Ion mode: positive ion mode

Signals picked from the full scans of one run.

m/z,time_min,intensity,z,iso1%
130.976,1.60,2.9e1,-,-
158.966,1.62,6.4e1,-,-
150.085,1.62,5.3e0,-,-
452.016,1.63,7.1e0,-,-
335.962,1.65,1.9e1,-,-
186.952,1.66,1.7e1,-,-
138.993,1.66,1.0e1,-,-
117.934,1.67,8.1e0,-,-
163.940,1.67,4.3e0,-,-
215.936,1.69,7.7e0,-,-
195.945,1.69,3.0e0,-,-
143.976,1.72,1.3e1,-,-
130.966,1.73,3.5e1,-,-
229.135,1.74,1.1e1,-,-
102.057,1.75,5.1e0,-,-
131.928,1.75,3.0e0,-,-
114.980,1.78,1.7e1,-,-
202.947,1.78,1.9e1,-,-
113.024,1.78,4.4e0,-,-
241.147,1.79,1.2e1,-,-
130.051,1.80,9.0e1,-,-
190.075,1.80,7.7e1,-,-
127.047,1.81,7.1e0,-,-
394.117,1.82,5.1e0,-,-
185.985,1.83,5.4e0,-,-
128.951,1.83,2.1e1,-,-
182.971,1.84,2.1e1,-,-
130.970,1.85,4.2e1,-,-
524.198,1.88,2.5e1,-,-
360.997,1.88,1.4e1,-,-
213.984,1.89,7.9e1,-,-
410.002,1.89,7.1e0,-,-
217.958,1.89,3.8e1,-,-
156.957,1.91,9.7e0,-,-
186.977,1.92,2.5e1,-,-
141.959,1.93,7.0e1,-,-
149.948,1.93,5.1e0,-,-
169.014,1.94,6.1e1,-,-
114.980,1.96,2.5e1,-,-
112.011,1.99,6.1e0,-,-
143.953,2.00,1.3e1,-,-
114.971,2.00,1.3e1,-,-
111.016,2.00,1.2e1,-,-
229.154,2.01,3.0e1,-,-
157.040,2.03,1.7e1,-,-
201.959,2.04,5.1e0,-,-
133.106,2.05,5.7e1,-,-
149.953,2.05,8.1e0,-,-
137.051,2.06,3.7e1,-,-
117.951,2.06,5.1e0,-,-
157.047,2.07,1.0e1,-,-
186.001,2.07,5.3e0,-,-
186.961,2.09,4.1e1,-,-
111.025,2.09,3.2e1,-,-
147.066,2.09,7.0e0,-,-
154.960,2.09,6.1e0,-,-
141.964,2.10,8.2e1,-,-
113.967,2.15,3.4e1,-,-
102.022,2.16,1.1e1,-,-
142.959,2.16,1.0e1,-,-
120.085,2.16,6.6e0,-,-
101.038,2.17,1.3e1,-,-
182.983,2.19,1.8e1,-,-
110.018,2.22,1.5e1,-,-
112.023,2.22,1.0e1,-,-
111.026,2.22,4.1e1,-,-
202.956,2.22,1.9e1,-,-
114.974,2.22,1.5e1,-,-
143.038,2.22,4.7e0,-,-
130.971,2.23,6.7e1,-,-
119.049,2.25,7.1e0,-,-
348.066,2.25,3.5e0,-,-
151.097,2.27,1.2e1,-,-
143.979,2.27,9.1e0,-,-
114.971,2.27,1.7e1,-,-
158.015,2.27,1.6e1,-,-
186.005,2.27,7.1e0,-,-
107.070,2.28,4.1e0,-,-
110.024,2.29,1.0e1,-,-
141.051,2.30,7.9e0,-,-
356.070,2.30,5.1e0,-,-
113.964,2.31,3.6e1,-,-
199.998,2.31,3.0e0,-,-
131.970,2.33,4.1e0,-,-
159.967,2.34,1.3e1,-,-
101.049,2.34,9.1e0,-,-
112.966,2.34,6.1e0,-,-
154.976,2.35,1.7e1,-,-
129.045,2.35,1.4e1,-,-
236.953,2.36,8.1e0,-,-
141.963,2.38,8.0e1,-,-
166.079,2.38,1.2e1,-,-
555.267,2.38,7.3e0,-,-
111.026,2.38,4.2e1,-,-
130.967,2.39,6.4e1,-,-
145.933,2.41,6.1e0,-,-
110.021,2.42,1.4e1,-,-
186.957,2.43,3.4e1,-,-
183.975,2.43,4.1e0,-,-
300.165,2.44,3.0e1,-,-
139.967,2.44,6.3e0,-,-
159.962,2.45,1.3e1,-,-
193.915,2.45,5.1e0,-,-
113.969,2.48,4.0e1,-,-
102.102,2.49,9.3e0,-,-
114.976,2.49,1.8e1,-,-
141.961,2.52,7.3e1,-,-
313.077,2.55,3.0e0,-,-
155.008,2.55,9.7e0,-,-
344.081,2.59,5.4e1,-,-
202.952,2.60,1.9e1,-,-
114.974,2.60,1.7e1,-,-
156.965,2.60,1.1e1,-,-
149.945,2.60,1.2e1,-,-
100.516,2.60,7.5e0,-,-
130.016,2.61,1.3e1,-,-
139.016,2.61,1.2e1,-,-
147.054,2.61,6.1e0,-,-
112.017,2.62,1.6e1,-,-
131.966,2.62,6.1e0,-,-
111.515,2.62,4.0e0,-,-
110.026,2.63,9.1e0,-,-
139.999,2.63,3.0e0,-,-
113.967,2.64,2.9e1,-,-
101.046,2.65,1.1e1,-,-
101.035,2.66,6.7e0,-,-
155.038,2.66,6.0e1,-,-
139.030,2.68,2.0e1,-,-
112.022,2.69,1.1e1,-,-
119.049,2.69,6.1e0,-,-
199.984,2.69,5.1e0,-,-
112.961,2.71,9.1e0,-,-
308.101,2.71,5.9e1,-,-
113.970,2.72,3.2e1,-,-
128.955,2.73,3.3e1,-,-
114.968,2.73,1.3e1,-,-
112.025,2.75,1.4e1,-,-
158.087,2.76,1.4e1,-,-
102.007,2.76,4.2e0,-,-
202.953,2.77,1.7e1,-,-
140.957,2.78,4.1e0,-,-
111.026,2.80,5.7e1,-,-
154.968,2.80,9.1e0,-,-
151.959,2.82,5.1e0,-,-
111.021,2.84,5.1e1,-,-
154.972,2.84,1.4e1,-,-
101.041,2.86,8.1e0,-,-
142.971,2.86,6.1e0,-,-
130.969,2.87,6.5e1,-,-
125.971,2.88,6.0e0,-,-
159.975,2.89,1.3e1,-,-
363.173,2.91,5.0e1,-,-
111.025,2.92,4.7e1,-,-
186.956,2.93,3.6e1,-,-
147.049,2.93,6.1e0,-,-
110.019,2.93,1.7e1,-,-
135.107,2.94,3.4e1,-,-
112.010,2.95,1.0e1,-,-
171.142,2.95,4.1e0,-,-
114.968,2.96,1.0e1,-,-
197.027,2.96,3.0e0,-,-
119.049,2.98,9.1e0,-,-
156.974,3.00,1.8e1,-,-
485.053,3.04,5.1e0,-,-
100.507,3.05,1.1e1,-,-
158.007,3.07,2.3e1,-,-
114.972,3.07,1.4e1,-,-
130.970,3.08,6.9e1,-,-
111.517,3.09,5.1e0,-,-
142.961,3.12,7.1e0,-,-
110.017,3.13,1.6e1,-,-
101.048,3.13,1.1e1,-,-
143.043,3.13,4.1e0,-,-
130.009,3.15,1.2e1,-,-
176.975,3.15,5.1e0,-,-
130.967,3.15,7.3e1,-,-
112.022,3.15,1.8e1,-,-
156.963,3.15,8.1e0,-,-
113.965,3.17,3.6e1,-,-
100.501,3.18,8.1e0,-,-
139.988,3.18,7.1e0,-,-
110.024,3.20,1.5e1,-,-
157.991,3.20,1.4e1,-,-
101.052,3.21,1.0e1,-,-
223.987,3.22,7.1e0,-,-
443.008,3.23,1.3e1,-,-
231.049,3.23,9.3e0,-,-
147.049,3.24,1.6e1,-,-
158.077,3.24,8.1e0,-,-
129.043,3.25,1.3e1,-,-
113.968,3.26,4.2e1,-,-
119.054,3.26,7.1e0,-,-
193.070,3.26,6.1e0,-,-
102.096,3.28,5.1e0,-,-
173.009,3.28,3.0e0,-,-
130.012,3.29,1.2e1,-,-
113.963,3.30,3.2e1,-,-
102.043,3.30,3.0e0,-,-
115.974,3.31,6.1e0,-,-
112.971,3.31,5.1e0,-,-
114.966,3.31,1.0e1,-,-
100.011,3.31,4.1e0,-,-
102.012,3.32,9.1e0,-,-
111.024,3.36,7.2e1,-,-
604.202,3.36,4.2e1,-,-
115.977,3.37,5.1e0,-,-
154.967,3.41,1.1e1,-,-
129.045,3.41,8.9e0,-,-
325.062,3.42,5.2e1,-,-
130.015,3.42,1.6e1,-,-
121.029,3.43,2.2e1,-,-
102.022,3.43,9.7e0,-,-
149.946,3.44,9.4e0,-,-
112.970,3.46,9.2e0,-,-
111.019,3.48,4.8e1,-,-
151.967,3.48,8.7e0,-,-
147.045,3.48,7.8e0,-,-
117.936,3.48,8.1e0,-,-
130.971,3.51,7.8e1,-,-
186.958,3.51,5.6e1,-,-
111.023,3.51,5.6e1,-,-
110.022,3.52,1.8e1,-,-
128.959,3.53,3.1e1,-,-
119.048,3.53,7.1e0,-,-
139.991,3.53,1.5e1,-,-
171.980,3.55,1.0e1,-,-
202.947,3.56,1.3e1,-,-
157.999,3.59,2.4e1,-,-
112.024,3.59,1.5e1,-,-
128.955,3.59,3.4e1,-,-
605.161,3.59,1.7e1,-,-
607.095,3.60,1.1e1,-,-
149.946,3.60,8.4e0,-,-
579.139,3.61,7.7e1,-,-
182.974,3.63,2.0e1,-,-
113.964,3.64,3.5e1,-,-
112.020,3.70,2.0e1,-,-
363.141,3.70,1.3e1,-,-
172.992,3.71,4.1e0,-,-
128.942,3.73,1.4e1,-,-
141.959,3.74,4.6e1,-,-
141.965,3.75,5.2e1,-,-
113.967,3.75,3.7e1,-,-
158.003,3.75,3.0e1,-,-
114.978,3.75,1.3e1,-,-
112.954,3.75,8.1e0,-,-
159.974,3.75,1.6e1,-,-
111.023,3.77,6.7e1,-,-
375.141,3.77,8.1e0,-,-
1763.331,3.80,4.8e1,-,-
338.552,3.81,7.1e1,-,-
110.022,3.81,2.3e1,-,-
680.066,3.81,8.7e1,-,-
128.952,3.85,2.0e1,-,-
141.961,3.86,3.7e1,-,-
154.991,3.86,1.1e1,-,-
634.064,3.86,8.7e1,-,-
635.093,3.86,8.0e1,-,-
463.189,3.92,8.8e1,-,-
673.062,3.92,7.1e0,-,-
333.044,3.93,5.0e1,-,-
227.155,3.93,2.1e1,-,-
763.075,3.94,1.6e1,-,-
757.202,3.96,4.6e1,-,-
112.024,3.97,1.9e1,-,-
110.023,3.98,2.3e1,-,-
113.964,4.01,3.1e1,-,-
128.953,4.01,2.6e1,-,-
130.971,4.02,7.6e1,-,-
141.965,4.02,5.3e1,-,-
149.958,4.02,8.1e0,-,-
338.033,4.03,1.2e1,-,-
114.991,4.03,1.0e1,-,-
129.044,4.06,9.1e0,-,-
591.624,4.07,7.5e1,-,-
593.160,4.07,3.9e1,-,-
434.022,4.09,7.2e1,-,-
596.176,4.09,3.5e1,-,-
666.072,4.09,2.8e1,-,-
597.123,4.10,1.2e1,-,-
481.091,4.13,3.6e1,-,-
452.094,4.13,3.4e1,-,-
139.017,4.14,1.2e1,-,-
1129.255,4.16,4.8e1,-,-
603.069,4.16,1.9e1,-,-
660.053,4.17,1.2e1,-,-
111.030,4.20,4.2e1,-,-
119.057,4.20,6.0e0,-,-
172.002,4.24,1.6e1,-,-
130.968,4.25,5.9e1,-,-
111.024,4.25,7.0e1,-,-
361.133,4.25,2.7e1,-,-
110.018,4.26,2.7e1,-,-
128.960,4.27,2.9e1,-,-
738.096,4.29,2.6e1,-,-
325.542,4.29,2.1e1,-,-
154.976,4.29,1.1e1,-,-
435.213,4.30,3.0e1,-,-
158.005,4.33,3.6e1,-,-
182.977,4.33,2.1e1,-,-
130.969,4.35,7.2e1,-,-
141.961,4.35,4.8e1,-,-
113.968,4.35,3.7e1,-,-
143.966,4.35,1.2e1,-,-
493.096,4.35,9.1e0,-,-
785.206,4.35,6.2e1,-,-
111.025,4.36,5.2e1,-,-
612.155,4.36,1.5e1,-,-
159.970,4.38,1.3e1,-,-
105.034,4.39,5.3e1,-,-
624.396,4.42,3.1e1,-,-
340.053,4.43,6.7e1,-,-
141.962,4.44,4.1e1,-,-
102.023,4.45,1.4e1,-,-
114.972,4.46,1.4e1,-,-
483.247,4.49,6.9e1,-,-
611.156,4.49,3.9e1,-,-
171.989,4.51,1.3e1,-,-
186.962,4.52,6.1e1,-,-
110.017,4.52,2.7e1,-,-
201.016,4.52,8.1e0,-,-
638.979,4.52,4.1e0,-,-
112.016,4.53,2.4e1,-,-
100.506,4.58,1.3e1,-,-
130.969,4.59,7.8e1,-,-
756.289,4.59,3.7e1,-,-
158.005,4.60,3.1e1,-,-
111.019,4.61,7.5e1,-,-
101.047,4.62,1.6e1,-,-
111.023,4.63,7.9e1,-,-
141.965,4.63,5.3e1,-,-
340.054,4.64,2.7e1,-,-
392.996,4.64,1.6e1,-,-
201.022,4.64,9.1e0,-,-
114.984,4.66,1.1e1,-,-
625.184,4.67,4.3e1,-,-
236.944,4.68,8.1e0,-,-
128.956,4.68,4.2e1,-,-
143.957,4.69,1.8e1,-,-
101.054,4.71,8.1e0,-,-
115.965,4.71,7.1e0,-,-
544.037,4.74,2.9e1,-,-
158.003,4.74,2.3e1,-,-
639.108,4.74,1.3e1,-,-
831.200,4.75,1.5e1,-,-
171.995,4.77,2.7e1,-,-
111.978,4.77,8.1e0,-,-
158.007,4.78,3.6e1,-,-
112.018,4.78,2.7e1,-,-
626.237,4.78,1.1e1,-,-
128.966,4.79,3.5e1,-,-
130.966,4.79,7.0e1,-,-
141.961,4.79,4.7e1,-,-
186.961,4.80,7.0e1,-,-
113.966,4.81,4.3e1,-,-
100.507,4.81,1.0e1,-,-
839.242,4.84,1.6e1,-,-
169.983,4.84,1.2e1,-,-
428.078,4.85,7.9e1,-,-
812.693,4.86,7.1e1,-,-
798.199,4.86,4.9e1,-,-
648.089,4.88,4.1e1,-,-
128.960,4.90,3.0e1,-,-
169.978,4.90,1.5e1,-,-
547.071,4.90,1.4e1,-,-
130.012,4.90,9.1e0,-,-
130.968,4.93,8.1e1,-,-
114.978,4.93,1.4e1,-,-
159.967,4.94,1.9e1,-,-
201.009,4.94,1.3e1,-,-
131.978,4.94,4.1e0,-,-
154.980,4.95,1.9e1,-,-
110.012,4.95,1.8e1,-,-
743.257,4.97,4.1e0,-,-
128.952,4.98,3.0e1,-,-
139.026,4.98,1.6e1,-,-
186.961,4.99,7.9e1,-,-
128.960,5.01,3.9e1,-,-
171.986,5.01,2.0e1,-,-
158.004,5.01,3.3e1,-,-
671.250,5.03,2.1e1,-,-
141.962,5.04,5.8e1,-,-
661.172,5.04,4.8e1,-,-
771.215,5.04,3.6e1,-,-
236.169,5.04,6.1e0,-,-
113.965,5.06,5.6e1,-,-
832.241,5.06,8.1e0,-,-
111.527,5.06,8.1e0,-,-
186.962,5.08,7.0e1,1,7
157.996,5.08,3.0e1,-,-
128.954,5.09,3.5e1,-,-
102.026,5.10,1.5e1,-,-
742.199,5.12,5.8e1,-,-
110.019,5.12,3.0e1,-,-
787.230,5.13,6.1e1,-,-
596.168,5.13,4.6e1,-,-
317.032,5.14,6.4e1,-,-
101.049,5.14,1.0e1,-,-
126.969,5.14,6.1e0,-,-
171.995,5.16,2.3e1,-,-
